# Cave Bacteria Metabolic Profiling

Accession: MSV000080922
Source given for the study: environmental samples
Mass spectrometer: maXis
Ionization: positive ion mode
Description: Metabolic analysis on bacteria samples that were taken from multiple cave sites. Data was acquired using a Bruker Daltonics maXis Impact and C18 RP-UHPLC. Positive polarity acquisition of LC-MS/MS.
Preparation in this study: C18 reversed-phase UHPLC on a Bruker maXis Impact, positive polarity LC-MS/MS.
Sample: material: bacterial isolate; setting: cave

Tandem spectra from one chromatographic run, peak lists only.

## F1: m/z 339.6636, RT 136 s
# m/z	интенсивность
322.116	20
304.101	31
294.119	6
271.074	13
253.062	8
236.081	8
235.082	100
227.109	9
219.082	6
218.055	8
217.074	22
207.087	10
193.070	11
190.061	24
189.077	12
180.076	23
165.078	8
147.075	8
134.073	10
130.049	13
120.079	8
110.071	12

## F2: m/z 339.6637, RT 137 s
# m/z	интенсивность
323.118	9
322.115	24
304.104	34
294.116	10
271.077	9
245.020	6
236.086	16
235.082	100
227.011	7
218.057	9
217.072	27
209.004	7
207.088	15
193.075	9
190.062	27
189.077	19
180.077	13
172.004	6
168.029	8
165.075	11
130.048	16
110.071	10

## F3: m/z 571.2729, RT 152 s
# m/z	интенсивность
569.217	12
428.211	23
367.156	11
331.158	20
286.100	29
269.094	17
268.093	42
258.111	18
245.130	13
228.139	10
227.104	62
226.120	11
225.127	12
217.133	25
217.086	22
216.095	15
199.104	21
188.115	13
187.107	100
185.053	14
120.081	12
110.070	15

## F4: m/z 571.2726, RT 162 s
# m/z	интенсивность
428.211	31
367.160	15
339.165	10
331.160	20
286.102	28
268.092	43
258.109	11
245.128	17
244.128	14
240.097	10
227.106	11
226.119	13
217.133	22
216.097	6
215.138	5
199.108	8
195.113	6
188.110	11
187.108	100
185.056	20
129.103	7
120.081	11

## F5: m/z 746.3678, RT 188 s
# m/z	интенсивность
746.367	97
744.415	10
743.413	27
742.410	8
683.370	28
682.368	58
497.288	9
488.295	13
475.209	8
383.199	7
356.133	10
328.136	7
292.134	8
284.129	11
259.079	21
245.173	14
245.132	8
244.170	100
226.159	19
218.140	9
217.138	67
147.115	9

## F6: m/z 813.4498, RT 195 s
# m/z	интенсивность
813.449	77
598.335	18
597.334	56
529.314	25
528.312	90
498.266	12
496.285	34
468.288	15
397.215	18
383.200	29
318.171	55
313.201	21
312.197	100
294.186	20
286.144	18
284.129	32
230.118	22
217.122	56
211.148	46
199.112	12
187.075	15
183.153	25

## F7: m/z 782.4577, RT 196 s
# m/z	интенсивность
782.456	8
763.350	4
557.329	6
556.328	34
555.326	100
537.316	4
459.272	3
458.269	8
409.252	8
373.181	3
325.193	7
314.178	3
312.198	3
309.206	3
308.204	14
248.130	6
244.169	4
230.118	7
228.139	11
211.149	4
200.144	11
195.118	4

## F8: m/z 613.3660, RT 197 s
# m/z	интенсивность
613.366	54
515.299	9
514.295	31
497.286	6
496.284	19
468.288	10
398.218	7
397.214	37
384.201	6
383.199	41
369.219	21
355.203	11
300.160	8
285.132	13
284.129	100
256.133	12
254.154	12
231.174	8
215.142	7
197.132	17
169.137	16
155.085	32

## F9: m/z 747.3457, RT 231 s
# m/z	интенсивность
747.345	65
504.189	3
488.293	4
358.119	6
357.114	37
329.118	8
326.209	3
245.171	11
245.131	4
244.168	100
244.133	4
232.067	5
230.116	3
229.157	14
226.156	14
217.135	4
215.139	4
211.146	4
183.151	4
155.084	5
147.114	10
129.103	12

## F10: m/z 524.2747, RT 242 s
# m/z	интенсивность
480.254	37
475.240	44
474.737	69
426.215	60
425.204	37
363.175	51
245.125	44
244.128	45
237.124	47
229.154	64
217.131	100
213.086	39
211.141	37
183.147	85
169.134	86
155.082	51
136.076	43
129.101	80
120.080	61
116.069	86
110.073	87
86.094	62

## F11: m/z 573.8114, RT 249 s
# m/z	интенсивность
475.245	67
474.743	100
474.277	26
473.276	92
426.720	24
426.215	44
376.222	28
342.181	17
279.170	19
245.128	44
229.153	52
217.135	59
199.144	38
198.090	17
197.127	28
187.108	23
183.151	21
171.149	89
169.133	37
120.081	34
116.071	31
98.061	20

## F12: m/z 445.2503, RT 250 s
# m/z	интенсивность
383.232	20
337.223	9
302.152	9
286.180	12
263.144	10
245.131	26
240.135	11
235.148	25
233.131	9
230.161	14
229.159	53
218.139	11
217.137	52
183.150	9
155.084	37
137.080	9
136.078	100
129.106	14
127.089	22
120.083	15
116.073	16
110.073	30

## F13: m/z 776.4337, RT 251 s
# m/z	интенсивность
726.437	7
725.431	17
707.420	8
626.358	9
584.336	9
583.330	26
472.295	8
455.271	12
395.271	7
355.166	10
342.186	7
331.166	14
298.179	6
296.200	18
246.120	12
245.117	100
230.116	23
229.157	8
197.132	14
169.136	8
148.062	7
120.083	6

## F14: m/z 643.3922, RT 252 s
# m/z	интенсивность
643.391	13
512.295	9
428.222	8
399.210	14
371.213	11
343.248	21
342.245	90
302.156	14
284.145	22
274.159	11
245.191	13
245.131	12
229.159	19
226.122	9
217.136	19
212.152	11
211.148	72
184.155	13
183.153	100
155.085	45
127.090	24
120.083	15

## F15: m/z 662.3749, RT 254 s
# m/z	интенсивность
583.326	15
496.313	15
468.318	7
455.265	13
427.271	8
398.247	9
397.247	22
355.165	7
342.183	13
341.182	8
298.177	21
296.197	9
246.117	20
245.114	100
244.130	12
229.156	8
199.107	9
197.129	8
195.114	7
181.098	8
171.112	7
120.082	13

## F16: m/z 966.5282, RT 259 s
# m/z	интенсивность
964.506	3
608.347	5
607.346	10
509.278	5
508.275	21
480.279	7
459.258	4
428.214	6
411.203	3
410.211	4
409.208	15
381.212	5
362.196	3
361.194	24
360.192	100
310.141	3
264.142	4
263.138	16
229.154	4
197.129	4
195.112	3
169.133	5

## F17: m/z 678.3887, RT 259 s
# m/z	интенсивность
678.387	15
399.202	16
377.224	20
376.222	54
371.205	12
353.196	27
326.205	15
325.202	23
302.148	14
284.138	14
279.172	11
245.127	15
229.155	33
217.133	12
212.118	27
211.143	77
185.107	14
184.153	11
183.149	100
155.082	42
127.086	20
116.070	14

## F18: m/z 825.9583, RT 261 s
# m/z	интенсивность
726.418	19
725.418	34
707.409	21
626.347	15
584.322	15
583.323	42
455.262	27
454.227	11
395.266	19
345.185	19
344.181	100
331.160	29
296.197	22
245.119	15
244.127	15
230.113	41
229.153	11
229.120	15
227.102	48
199.108	22
197.128	27
169.135	11

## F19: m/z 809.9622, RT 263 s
# m/z	интенсивность
639.355	3
638.348	6
537.301	4
467.277	2
459.260	3
409.241	4
395.262	3
362.194	3
361.194	23
360.190	100
308.195	5
296.197	3
264.141	8
263.138	46
229.155	3
228.133	3
200.138	7
197.129	4
195.112	4
169.132	4
126.055	3
98.059	3

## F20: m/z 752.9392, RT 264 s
# m/z	интенсивность
751.431	8
650.387	4
639.352	4
638.349	4
459.253	4
409.245	4
362.199	4
361.194	25
360.191	100
314.171	4
309.200	4
308.193	4
278.143	5
264.141	8
263.138	57
233.128	5
229.156	8
215.137	4
211.145	7
183.149	6
169.135	4
126.055	5

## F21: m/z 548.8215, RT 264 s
# m/z	интенсивность
525.301	65
473.274	95
376.221	58
342.180	48
279.166	43
263.140	88
245.127	89
229.154	85
217.133	93
211.145	43
202.120	56
200.139	62
197.127	100
185.092	52
183.147	52
169.134	82
155.117	42
140.068	60
136.076	44
129.103	44
120.080	84
116.069	54

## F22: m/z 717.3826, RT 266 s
# m/z	интенсивность
607.340	10
584.323	21
583.319	39
555.323	9
509.275	11
508.272	41
480.279	13
472.287	10
455.260	18
427.265	10
410.208	15
409.204	62
381.209	32
342.178	19
310.137	30
296.194	8
292.126	11
246.115	15
245.113	100
197.127	13
169.133	38
120.080	11

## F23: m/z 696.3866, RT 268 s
# m/z	интенсивность
638.347	17
584.321	10
583.322	26
537.296	11
472.288	10
456.262	8
455.263	18
427.266	13
409.243	9
358.208	8
342.178	34
246.113	15
245.113	100
228.133	16
217.131	18
201.142	11
200.138	52
197.127	13
195.111	14
155.115	13
120.080	18
86.097	13

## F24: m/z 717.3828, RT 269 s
# m/z	интенсивность
584.319	27
583.317	47
508.271	29
480.272	19
456.264	19
455.261	40
427.264	14
409.205	55
381.210	27
343.183	14
342.175	32
326.205	18
310.138	28
245.113	100
230.113	25
229.152	41
215.136	18
200.140	26
197.127	18
169.131	49
167.117	16
120.080	18

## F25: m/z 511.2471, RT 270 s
# m/z	интенсивность
380.147	1
285.110	1
284.108	5
283.103	23
257.115	2
256.112	18
255.109	91
230.153	3
229.151	11
229.122	2
228.118	19
227.115	100
213.080	1
185.051	1
183.150	2
158.058	2
131.067	2
130.063	14
129.100	2
120.078	1
116.069	2
110.070	3

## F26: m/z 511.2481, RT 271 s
# m/z	интенсивность
476.224	2
320.188	2
284.106	3
283.103	22
266.154	2
257.118	2
256.111	14
255.109	81
235.115	2
230.154	2
229.154	8
229.114	2
228.117	15
227.115	100
217.127	2
183.148	2
131.068	3
130.062	15
129.102	2
120.080	2
116.068	2
110.069	3

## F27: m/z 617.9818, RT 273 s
# m/z	интенсивность
608.325	17
540.006	18
419.712	20
395.224	16
364.176	19
363.177	22
351.206	15
342.184	20
341.179	76
296.158	30
278.147	21
266.123	39
261.133	19
244.128	100
235.119	25
229.157	19
195.114	20
183.148	22
155.089	21
120.081	28
116.069	16
110.071	18

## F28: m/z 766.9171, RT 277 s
# m/z	интенсивность
607.338	22
584.322	24
583.320	76
508.275	88
480.276	29
472.290	28
455.262	28
410.210	30
409.206	100
381.214	66
345.183	23
344.178	89
342.179	21
310.136	59
292.126	26
247.125	21
244.127	20
229.152	26
227.104	41
199.107	22
197.128	21
169.133	64

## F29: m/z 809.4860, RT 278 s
# m/z	интенсивность
751.435	5
650.387	4
638.354	6
572.340	4
537.310	6
523.814	4
475.278	5
474.279	34
473.276	100
376.222	17
360.190	6
342.184	9
308.196	3
279.170	7
245.128	10
217.134	14
211.143	5
197.128	5
195.114	5
183.149	7
126.053	7
120.080	5

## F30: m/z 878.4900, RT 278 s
# m/z	интенсивность
765.443	14
764.932	40
764.436	94
763.934	100
495.260	19
475.281	13
474.280	47
473.276	94
376.223	19
360.189	23
344.181	30
342.180	14
340.159	11
308.197	13
307.173	11
245.128	17
228.136	25
227.103	11
217.136	14
201.137	12
200.140	65
126.055	18

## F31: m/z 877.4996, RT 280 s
# m/z	интенсивность
765.438	10
764.937	35
764.438	67
763.936	95
754.938	9
638.348	8
495.256	10
475.280	9
474.279	23
473.277	100
376.226	11
360.192	11
308.201	12
279.171	9
229.149	13
228.134	23
227.102	9
201.140	11
200.141	58
183.150	10
167.116	8
126.056	14

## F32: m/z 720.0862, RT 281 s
# m/z	интенсивность
653.360	26
638.363	18
474.282	23
473.275	100
454.246	17
453.244	36
425.253	22
376.223	36
342.181	17
340.160	41
326.205	20
296.198	36
252.133	18
245.130	26
230.120	20
226.116	67
217.132	26
211.142	17
197.129	22
173.130	23
169.133	28
120.081	22

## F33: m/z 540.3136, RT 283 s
# m/z	интенсивность
474.286	41
473.274	75
409.210	33
396.263	41
395.266	32
381.217	30
376.225	32
310.142	60
296.196	62
292.127	37
279.170	32
263.139	38
245.128	54
217.135	81
211.141	30
199.142	33
197.133	36
195.112	43
183.150	37
169.132	100
126.054	31
120.081	53

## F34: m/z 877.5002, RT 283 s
# m/z	интенсивность
765.447	16
764.936	30
764.439	64
763.931	100
715.894	10
527.785	11
495.263	28
474.280	23
473.277	67
360.191	9
326.212	9
244.132	10
230.143	10
229.153	22
228.135	15
217.134	14
215.141	9
201.128	9
200.141	26
183.114	11
110.073	9
86.098	9

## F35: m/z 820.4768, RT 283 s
# m/z	интенсивность
765.433	17
764.942	51
764.435	51
763.938	90
715.406	20
495.250	28
475.281	16
474.279	61
473.278	96
377.231	17
376.223	35
308.198	21
279.171	16
245.125	21
215.137	24
211.145	71
197.127	25
195.113	17
184.151	16
183.149	100
126.059	17
86.097	18

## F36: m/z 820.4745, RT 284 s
# m/z	интенсивность
820.475	37
764.934	17
764.431	69
763.935	53
633.852	17
577.299	17
495.259	19
478.266	17
474.278	31
473.274	100
376.220	16
360.186	16
341.185	18
314.172	16
245.124	27
244.130	17
230.156	17
229.153	17
215.138	22
211.145	48
183.148	59
126.054	22

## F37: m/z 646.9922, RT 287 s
# m/z	интенсивность
616.834	40
558.293	46
526.260	32
468.748	32
468.248	55
428.209	100
419.718	33
367.232	51
363.175	45
331.159	66
323.170	54
314.135	34
296.161	47
278.147	61
266.124	63
252.166	36
235.120	34
229.154	31
226.115	31
129.102	30
120.079	62
110.070	54

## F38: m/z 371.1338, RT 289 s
# m/z	интенсивность
371.133	71
325.128	16
257.064	44
243.204	11
242.062	10
231.122	44
230.053	17
223.095	12
212.046	13
199.107	14
186.098	18
180.040	10
174.088	11
151.088	13
146.034	56
136.052	11
124.078	10
110.071	19
108.056	14
95.013	100
86.099	13
84.087	14

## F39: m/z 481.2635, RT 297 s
# m/z	интенсивность
481.260	100
395.161	9
359.116	8
333.184	10
331.207	8
308.053	8
306.130	9
273.093	9
269.071	9
251.115	8
227.086	11
188.069	15
187.143	8
173.089	8
161.096	13
159.097	8
156.099	9
140.064	8
129.101	12
120.080	17
112.086	9
83.063	8

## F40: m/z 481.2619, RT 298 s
# m/z	интенсивность
481.262	100
356.192	8
324.830	9
289.155	12
280.095	8
272.141	8
264.005	8
257.129	9
249.141	13
235.115	10
226.116	8
213.123	8
188.074	11
186.112	9
166.056	8
145.020	9
136.076	8
133.085	8
129.101	11
120.080	12
110.070	9
105.087	11

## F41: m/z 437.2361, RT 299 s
# m/z	интенсивность
437.237	100
365.678	12
354.213	13
302.887	12
280.072	10
271.086	11
259.110	11
254.102	11
247.143	11
226.163	15
195.092	11
183.144	11
161.106	11
137.067	11
130.066	12
129.101	17
120.069	11
112.088	13
110.069	27
107.053	13
105.061	12
84.079	16

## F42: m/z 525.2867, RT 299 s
# m/z	интенсивность
525.289	100
500.732	12
413.150	12
401.196	14
379.858	13
377.232	12
351.163	15
321.094	12
289.105	12
277.127	15
244.134	18
243.087	13
227.120	14
211.142	13
207.128	15
156.073	14
139.088	19
139.050	15
129.099	13
120.081	18
110.071	14
109.046	14

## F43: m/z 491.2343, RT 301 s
# m/z	интенсивность
437.214	5
437.173	7
436.176	8
435.173	35
381.183	5
375.153	5
340.199	5
332.224	6
284.122	6
245.115	5
234.104	5
217.063	5
216.064	8
215.060	24
214.056	100
211.146	5
175.040	5
156.074	7
129.101	5
120.078	5
104.055	5
102.057	5

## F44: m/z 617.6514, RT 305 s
# m/z	интенсивность
573.335	19
487.714	18
468.255	18
421.220	18
420.232	22
419.711	22
377.219	18
342.182	24
341.184	51
296.154	28
278.149	26
266.127	17
252.135	26
245.132	21
244.128	100
183.155	20
182.087	21
147.078	25
130.047	18
120.079	25
116.071	35
110.070	39

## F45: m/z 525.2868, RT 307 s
# m/z	интенсивность
525.288	100
516.277	16
501.271	11
484.755	11
398.103	10
358.160	12
292.119	14
286.164	11
264.119	13
247.187	10
235.099	13
233.092	14
229.158	13
215.142	10
199.108	11
166.089	11
160.992	12
153.158	11
147.113	14
130.052	10
110.070	15
86.098	12

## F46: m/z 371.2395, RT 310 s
# m/z	интенсивность
371.237	100
369.296	12
329.194	19
313.203	9
282.104	8
280.136	8
273.134	12
233.192	12
211.118	8
206.054	11
188.044	10
183.096	8
178.060	15
155.085	8
144.064	8
129.103	13
119.094	8
112.088	8
110.071	11
98.019	8
84.080	8
82.019	8

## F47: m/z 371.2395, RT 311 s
# m/z	интенсивность
371.241	100
359.252	9
345.203	9
330.192	12
329.192	13
327.157	9
321.197	9
320.972	9
303.127	13
289.026	16
288.038	10
273.135	20
271.069	12
266.131	11
262.109	9
229.054	12
168.121	10
162.076	9
136.932	9
113.075	9
110.072	11
93.046	9

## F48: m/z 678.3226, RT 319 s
# m/z	интенсивность
451.176	6
450.175	17
354.127	8
353.122	50
327.210	16
326.207	29
326.130	18
325.128	100
323.194	4
296.164	5
259.053	6
258.051	34
257.060	5
240.041	17
229.158	9
226.130	5
212.146	11
211.143	51
187.068	5
184.153	19
183.149	67
116.069	12

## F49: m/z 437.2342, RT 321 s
# m/z	интенсивность
437.233	100
431.239	9
409.224	9
369.400	9
363.172	9
345.204	10
299.973	9
260.088	9
237.140	9
237.098	12
237.026	12
233.189	16
214.124	10
197.062	9
194.950	9
159.093	10
129.102	12
120.084	9
117.069	9
116.068	18
110.072	16
86.094	9

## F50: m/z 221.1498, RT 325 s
# m/z	интенсивность
197.031	9
187.096	9
181.033	9
179.072	12
179.032	10
177.030	9
161.994	9
161.064	9
160.080	9
155.974	9
150.982	12
149.023	100
135.043	10
121.061	10
121.028	10
113.028	10
107.094	10
107.046	12
106.075	10
105.071	13
96.935	10
95.986	9

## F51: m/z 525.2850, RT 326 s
# m/z	интенсивность
525.288	100
523.256	16
427.922	12
415.719	11
386.030	11
363.085	11
302.056	11
296.205	11
278.118	14
229.156	11
228.194	11
228.053	10
226.106	10
215.139	11
202.054	11
183.133	11
173.064	12
145.048	11
130.092	11
115.051	10
110.075	15
105.073	13

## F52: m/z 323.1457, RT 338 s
# m/z	интенсивность
323.145	100
305.125	9
277.106	10
267.130	10
253.033	9
252.136	8
251.125	22
225.126	8
215.092	13
205.115	8
203.045	8
196.061	9
174.080	9
159.030	8
152.040	9
137.107	9
130.088	12
129.104	17
111.069	10
105.022	9
95.085	10
84.959	10

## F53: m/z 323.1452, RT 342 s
# m/z	интенсивность
323.148	100
308.033	14
265.078	12
253.088	17
251.124	34
249.092	13
219.143	11
205.043	14
195.158	12
187.201	12
186.134	14
184.926	13
180.055	12
160.956	11
158.078	11
151.120	11
147.110	14
141.108	13
130.087	12
119.088	12
117.055	13
98.062	13

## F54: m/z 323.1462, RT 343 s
# m/z	интенсивность
323.144	100
314.224	10
291.069	11
275.255	11
269.149	10
265.178	10
253.083	10
251.124	54
248.062	10
241.061	11
236.173	19
235.142	11
213.083	11
188.062	10
180.041	10
158.087	11
156.069	9
140.055	10
130.086	10
112.090	11
106.086	12
101.073	13

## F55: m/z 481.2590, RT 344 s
# m/z	интенсивность
481.261	100
383.206	8
383.142	9
361.085	17
299.251	12
294.108	9
274.184	9
263.114	13
237.862	8
229.086	9
201.115	12
187.150	9
175.123	9
173.130	11
172.099	20
160.085	9
136.078	14
130.086	10
105.006	9
101.063	11
87.078	8
87.046	11

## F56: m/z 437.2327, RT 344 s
# m/z	интенсивность
437.233	100
369.251	9
323.123	7
322.168	10
265.143	8
262.157	9
233.195	8
207.107	7
192.168	8
190.122	7
172.095	7
171.114	9
161.123	7
161.093	7
146.061	8
130.056	8
129.102	10
121.083	7
120.079	8
107.087	7
102.057	7
99.965	7

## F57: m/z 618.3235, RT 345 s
# m/z	интенсивность
558.005	5
477.984	6
455.987	8
444.144	5
421.232	16
415.979	5
381.188	5
341.181	5
291.933	5
287.257	10
286.245	30
285.242	100
274.971	9
247.058	20
173.021	9
163.082	9
162.075	68
155.007	9
144.066	18
127.093	5
123.997	5
86.101	9

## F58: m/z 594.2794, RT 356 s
# m/z	интенсивность
594.280	2
515.217	2
379.225	1
327.023	3
309.013	6
301.263	3
300.261	18
299.257	100
291.002	8
278.016	1
268.262	2
252.986	1
234.977	15
216.966	2
173.020	4
155.011	12
98.984	2

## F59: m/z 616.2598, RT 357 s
# m/z	интенсивность
616.263	26
613.353	16
598.248	8
575.145	9
574.218	28
573.218	94
572.811	8
556.208	11
555.211	16
437.189	12
401.205	20
349.005	23
318.009	20
300.264	22
299.256	100
274.969	53
256.958	63
195.004	38
176.994	25
155.016	8
97.098	9
84.084	8

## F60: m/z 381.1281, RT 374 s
# m/z	интенсивность
381.131	100
348.155	7
319.056	8
315.188	13
313.160	9
293.052	7
280.074	6
272.836	6
261.141	7
254.074	7
243.122	8
197.165	7
197.129	11
193.006	7
187.035	7
173.129	7
171.116	7
170.074	8
147.112	6
124.886	6
121.063	6
110.070	7

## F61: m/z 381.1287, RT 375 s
# m/z	интенсивность
381.128	100
339.244	10
332.190	9
331.175	14
318.164	8
315.186	9
315.135	7
298.055	7
297.175	8
288.827	7
285.127	8
274.164	7
271.079	8
225.202	7
225.091	7
219.201	7
166.004	8
163.059	7
116.980	7
106.037	7
89.058	9
60.916	8

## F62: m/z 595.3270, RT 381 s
# m/z	интенсивность
595.335	40
593.367	9
540.273	16
539.268	13
363.114	9
354.163	22
353.161	100
336.159	21
335.153	70
335.058	11
323.150	13
318.139	9
317.140	53
299.263	16
297.109	10
285.120	11
276.080	9
251.776	11
227.139	12
142.083	9
93.047	11
86.101	11

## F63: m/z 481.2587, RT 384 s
# m/z	интенсивность
481.258	100
462.716	10
380.924	7
377.216	7
374.338	7
371.141	8
365.090	9
340.697	8
309.677	9
305.056	8
293.880	8
290.042	9
255.100	12
236.155	8
230.119	10
220.133	8
172.098	10
159.096	11
133.123	8
130.089	8
109.109	10
104.103	9
